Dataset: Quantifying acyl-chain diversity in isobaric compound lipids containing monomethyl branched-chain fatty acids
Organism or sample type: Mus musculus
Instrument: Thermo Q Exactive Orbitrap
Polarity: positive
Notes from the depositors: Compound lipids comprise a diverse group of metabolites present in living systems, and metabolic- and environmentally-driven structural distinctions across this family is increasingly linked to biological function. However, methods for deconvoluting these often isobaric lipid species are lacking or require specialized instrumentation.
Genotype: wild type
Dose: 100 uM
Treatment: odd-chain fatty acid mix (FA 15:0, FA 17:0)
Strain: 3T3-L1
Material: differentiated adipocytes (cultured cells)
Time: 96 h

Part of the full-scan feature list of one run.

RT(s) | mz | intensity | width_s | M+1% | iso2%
1799 | 820.739 | 8.5e5 | 3 | - | -
1799 | 836.770 | 7.1e5 | 3 | - | -
1799 | 823.758 | 6.3e5 | 3 | - | -
1799 | 876.802 | 5.2e5 | 1 | - | -
1799 | 849.773 | 5.1e5 | 3 | - | -
1799 | 864.801 | 4.2e5 | 3 | 56 | -
1799 | 878.815 | 3.8e5 | 3 | 52 | -
1799 | 920.901 | 3.1e5 | 17 | 81 | -
1799 | 810.753 | 3.0e5 | 1 | 45 | -
1799 | 838.783 | 2.9e5 | 3 | 40 | -
1799 | 806.723 | 2.8e5 | 3 | 50 | -
1803 | 824.768 | 5.3e5 | 3 | - | -
1803 | 864.800 | 4.1e5 | 3 | 65 | -
1811 | 822.754 | 1.2e6 | 2 | 55 | -
1811 | 850.785 | 9.3e5 | 2 | 52 | -
1811 | 848.770 | 8.6e5 | 2 | 62 | -
1811 | 834.755 | 5.1e5 | 2 | 55 | -
1811 | 846.755 | 3.0e5 | 4 | - | -
1811 | 818.724 | 2.8e5 | 2 | - | -
1813 | 950.911 | 8.5e5 | 7 | - | -
1814 | 951.915 | 5.8e5 | 7 | - | -
1815 | 760.585 | 1.0e6 | 2 | - | -
1815 | 732.553 | 7.2e5 | 2 | 48 | -
1815 | 746.568 | 5.5e5 | 2 | 36 | -
1818 | 894.885 | 3.3e5 | 8 | - | -
1820 | 760.585 | 4.2e5 | 1 | 34 | -
1820 | 391.311 | 3.7e5 | 25 | - | -
1820 | 732.552 | 3.3e5 | 2 | 42 | -
1822 | 822.754 | 9.6e5 | 4 | 57 | -
1822 | 820.739 | 7.7e5 | 4 | 58 | -
1822 | 850.785 | 7.7e5 | 4 | - | -
1822 | 824.769 | 4.9e5 | 4 | 53 | -
1822 | 849.774 | 4.7e5 | 4 | - | -
1822 | 794.723 | 3.6e5 | 4 | - | -
1822 | 864.801 | 3.3e5 | 4 | - | -
1822 | 846.754 | 3.2e5 | 4 | 68 | -
1822 | 877.805 | 2.8e5 | 4 | - | -
1825 | 990.942 | 7.6e5 | 9 | 67 | 28
1837 | 822.754 | 1.1e6 | 2 | 53 | -
1837 | 820.739 | 8.8e5 | 2 | 50 | -
